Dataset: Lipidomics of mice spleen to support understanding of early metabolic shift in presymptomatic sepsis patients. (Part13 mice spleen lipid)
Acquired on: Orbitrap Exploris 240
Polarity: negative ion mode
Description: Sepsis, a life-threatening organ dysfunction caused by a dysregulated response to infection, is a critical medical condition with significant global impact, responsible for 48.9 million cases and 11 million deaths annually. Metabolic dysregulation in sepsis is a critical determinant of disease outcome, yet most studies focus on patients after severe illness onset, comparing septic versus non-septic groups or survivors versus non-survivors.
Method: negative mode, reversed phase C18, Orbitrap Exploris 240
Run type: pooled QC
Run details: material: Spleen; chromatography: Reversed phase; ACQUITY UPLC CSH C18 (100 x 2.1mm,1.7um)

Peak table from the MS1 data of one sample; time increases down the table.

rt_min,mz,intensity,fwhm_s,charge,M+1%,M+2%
14.04,1015.199,2.1e5,7,-,-,-
14.04,1319.147,2.0e5,3,1,81,101
14.05,1146.135,1.2e6,4,1,86,52
14.05,1144.133,9.4e5,5,1,101,-
14.05,1125.208,7.4e5,5,1,96,81
14.05,1038.235,5.0e5,5,-,-,-
14.05,1114.227,3.6e5,5,-,-,-
14.05,637.589,3.3e5,5,1,43,-
14.05,856.687,2.7e5,3,-,-,-
14.06,789.144,1.7e6,4,1,72,64
14.06,1210.259,3.7e5,3,-,-,-
14.08,1207.260,1.7e6,3,1,62,-
14.08,1205.261,1.3e6,3,1,105,-
14.08,1244.237,2.7e5,3,-,-,-
14.09,710.630,2.4e5,5,1,43,-
14.10,1371.157,4.9e5,5,1,71,-
14.10,720.371,3.9e5,4,1,50,-
14.11,1270.070,2.1e5,6,1,80,-
14.11,1278.299,1.9e5,3,1,122,-
14.12,1152.194,1.3e6,5,-,-,-
14.12,1151.194,1.0e6,5,-,-,-
14.12,678.604,6.3e5,4,1,45,-
14.12,1180.203,5.2e5,3,1,66,34
14.12,692.619,5.0e5,3,1,38,-
14.12,1206.097,4.5e5,5,1,83,56
14.12,935.111,4.0e5,5,1,86,81
14.12,668.575,2.2e5,3,-,-,-
14.12,1400.230,2.2e5,12,-,-,-
14.12,221.025,2.0e5,12,-,-,-
14.13,1153.189,1.6e6,5,1,77,50
14.13,1099.198,1.3e6,8,-,-,-
14.13,1229.204,1.2e6,5,1,97,107
14.13,1150.141,5.8e5,3,-,-,-
14.13,1216.127,5.3e5,5,-,-,-
14.13,1214.128,4.4e5,5,1,95,-
14.13,1148.149,4.4e5,3,1,79,-
14.13,652.588,4.2e5,3,1,34,-
14.13,1139.241,4.1e5,3,-,-,-
14.13,1204.099,3.5e5,5,1,101,-
14.13,756.591,3.2e5,6,1,45,-
14.13,1185.179,3.0e5,5,1,106,92
14.13,1140.109,2.5e5,3,1,69,70
14.13,1225.223,2.0e5,3,1,107,87
14.14,1140.242,5.0e5,3,1,73,49
14.14,1346.157,3.1e5,7,1,83,-
14.14,1138.108,1.9e5,3,1,74,-
14.15,832.646,6.0e5,4,1,52,47
14.15,910.659,5.0e5,4,1,56,17
14.15,996.077,4.1e5,3,1,93,46
14.15,1422.180,3.1e5,5,-,-,-
14.15,389.077,2.6e5,7,-,-,-
14.15,1421.176,2.1e5,6,-,-,-
14.16,1243.239,7.8e5,4,1,86,69
14.16,1320.257,6.9e5,3,1,100,-
14.16,1241.238,4.9e5,3,1,115,-
14.16,995.077,3.6e5,4,-,-,-
14.16,1344.161,2.2e5,6,-,-,-
14.16,1284.195,2.2e5,3,1,107,102
14.16,1361.207,2.2e5,5,1,109,-
14.16,1259.176,2.0e5,3,-,-,-
14.17,521.082,8.2e5,8,1,42,34
14.17,611.132,2.5e5,7,-,-,-
14.17,806.605,2.2e5,3,-,-,-
14.18,1400.180,7.1e5,5,1,135,-
14.18,1143.208,4.0e5,3,1,108,109
14.18,888.669,3.0e5,5,1,58,-
14.18,1072.169,2.4e5,4,1,103,-
14.20,1402.181,1.4e6,6,1,97,80
14.20,1191.232,1.3e6,5,1,59,48
14.20,1265.228,1.2e6,11,-,-,-
14.20,1101.191,7.2e5,8,1,70,27
14.20,1146.095,6.2e5,7,1,110,71
14.20,1145.095,5.1e5,8,-,-,-
14.20,1018.739,4.1e5,3,1,66,-
14.20,288.937,2.9e5,26,-,-,-
14.20,1191.102,2.7e5,3,1,85,68
14.20,1010.132,2.6e5,6,1,88,-
14.21,1347.323,1.1e6,4,1,121,-
14.21,1100.272,9.7e5,3,1,89,55
14.21,789.144,8.5e5,4,1,59,52
14.21,1421.252,7.8e5,6,-,-,-
14.21,1099.270,7.8e5,4,-,-,-
14.21,951.233,5.3e5,4,1,76,79
14.21,1473.121,3.1e5,4,1,113,-
14.21,803.196,2.8e5,5,1,56,74
14.21,729.177,2.0e5,5,1,61,80
14.21,330.588,1.9e5,3,-,-,-
14.22,1025.251,1.8e6,3,1,84,81
14.22,203.087,1.2e6,3,-,-,-
14.22,1353.190,1.2e6,14,1,120,-
14.22,298.047,9.9e5,3,-,-,-
14.22,1324.113,8.3e5,4,1,71,-
14.22,1321.536,7.9e5,3,1,107,109
14.22,299.044,7.4e5,3,-,-,-
14.22,1414.151,7.2e5,11,1,122,95
14.22,445.084,7.2e5,3,-,-,-
14.22,1429.115,6.2e5,10,-,-,-
14.22,1321.121,5.8e5,3,-,-,-
14.22,203.074,4.5e5,3,-,-,-
14.22,678.604,4.2e5,4,-,-,-
14.22,671.099,4.1e5,3,1,60,-
14.22,849.661,3.8e5,5,1,52,-
14.22,1334.303,3.3e5,3,1,118,-
14.22,1057.636,3.2e5,5,-,-,-
14.22,876.681,3.1e5,4,-,-,-
14.22,330.838,3.0e5,3,-,-,-
14.22,1433.319,2.5e5,3,1,98,103
14.22,1266.137,2.3e5,6,-,-,-
14.22,878.141,2.3e5,9,1,74,-
14.22,877.214,2.2e5,4,-,-,-
14.22,330.338,2.1e5,3,-,-,-
14.22,949.163,2.0e5,10,-,-,-
14.23,927.677,1.5e6,5,1,54,17
14.23,1130.264,7.3e5,5,1,78,61
14.23,461.116,6.9e5,5,1,42,-
14.23,1129.263,5.1e5,5,-,-,-
14.23,446.085,3.6e5,3,-,-,-
14.23,1463.204,3.5e5,22,1,75,-
14.23,989.648,3.3e5,4,1,69,-
14.23,1041.214,2.7e5,5,1,49,-
14.23,1439.178,2.7e5,8,-,-,-
14.23,950.164,2.7e5,5,1,58,-
14.23,1432.124,2.6e5,14,-,-,-
14.23,1354.308,2.5e5,7,1,132,100
14.23,447.083,2.1e5,3,-,-,-
14.23,1419.243,1.9e5,7,-,-,-
14.24,1422.253,7.2e5,5,1,67,51
14.24,1420.245,7.2e5,7,-,-,-
14.24,995.665,5.3e5,5,1,60,-
14.24,1063.652,3.2e5,5,-,-,-
14.24,1372.151,2.4e5,3,-,-,-
14.25,1412.213,1.6e6,7,1,77,-
14.25,1410.215,1.1e6,7,1,106,-
14.25,1453.259,3.3e5,5,1,67,-
14.25,1242.238,2.0e5,7,1,120,-
14.26,1353.314,3.5e5,6,-,-,-
14.26,595.099,2.2e5,4,-,-,-
14.27,1161.165,1.3e6,6,-,-,-
14.27,206.973,8.6e5,14,-,-,-
14.27,1365.210,4.8e5,8,1,55,-
14.27,1444.250,4.4e5,3,1,123,93
14.27,685.543,3.9e5,3,1,34,-
14.27,803.105,3.2e5,8,1,82,-
14.27,1443.248,2.6e5,4,-,-,-
14.27,339.200,2.4e5,421,-,-,-
14.28,893.155,9.0e5,6,1,84,76
14.28,1327.196,4.5e5,7,1,70,47
14.28,1430.117,4.3e5,20,1,86,-
14.28,1163.162,3.1e5,5,1,52,-
14.28,1325.204,2.9e5,6,1,108,-
14.28,1245.243,2.0e5,6,-,-,-
14.29,1143.206,3.8e5,4,1,91,85
14.29,938.685,2.1e5,5,1,68,-
14.30,1413.152,3.3e5,10,-,-,-
14.30,1185.326,2.6e5,3,1,102,-
14.30,1481.143,2.2e5,6,1,103,-
14.32,1257.287,1.1e6,4,1,109,-
14.32,1278.210,8.2e5,5,1,68,55
14.32,1276.212,6.2e5,4,1,96,-
14.32,1258.152,4.9e5,5,1,79,89
14.32,1256.150,2.5e5,5,1,119,-
14.32,1287.243,2.4e5,3,1,104,78
14.33,1268.182,1.0e6,3,1,90,71
14.33,1402.224,2.4e5,3,-,-,-
14.34,1307.276,4.9e5,4,1,111,-
14.35,1403.193,1.9e5,3,-,-,-
14.36,1378.251,1.9e5,12,-,-,-
14.37,1344.161,3.5e5,9,-,-,-
14.37,1374.166,1.9e5,11,-,-,-
14.38,705.597,6.7e5,5,1,58,18
14.38,781.507,6.6e5,4,1,54,43
14.38,791.536,5.9e5,4,1,50,17
14.38,771.478,5.6e5,4,1,53,76
14.38,1371.156,5.1e5,20,1,95,60
14.38,1330.211,3.4e5,3,1,67,-
14.38,1268.231,3.2e5,8,-,-,-
14.38,806.595,3.1e5,3,1,76,-
14.38,1385.274,2.0e5,4,1,105,73
14.38,1356.286,1.9e5,11,-,-,-
14.39,1345.160,5.4e5,12,1,96,67
14.40,1397.233,7.7e5,12,-,-,-
14.40,734.591,5.2e5,3,1,52,-
14.41,846.659,1.5e6,4,1,57,42
14.41,924.675,1.3e6,4,1,64,20
14.41,656.575,1.3e6,3,1,42,33
14.41,1421.175,6.5e5,9,1,122,-
14.41,873.676,5.8e5,3,1,53,23
14.41,992.662,4.2e5,4,1,70,-
14.41,1426.173,3.4e5,8,-,-,-
14.41,1343.162,3.0e5,10,-,-,-
14.41,1287.191,2.6e5,6,-,-,-
14.41,914.643,2.4e5,3,-,-,-
14.41,1435.219,2.1e5,8,-,-,-
14.42,1462.206,4.5e5,44,-,-,-
14.42,1225.227,4.1e5,4,1,73,55
14.42,1301.245,4.0e5,5,1,126,-
14.42,1223.226,2.5e5,5,1,106,-
14.42,861.705,2.2e5,5,-,-,-
14.43,1307.185,1.8e6,24,-,-,-
14.43,1097.200,1.7e6,4,1,98,106
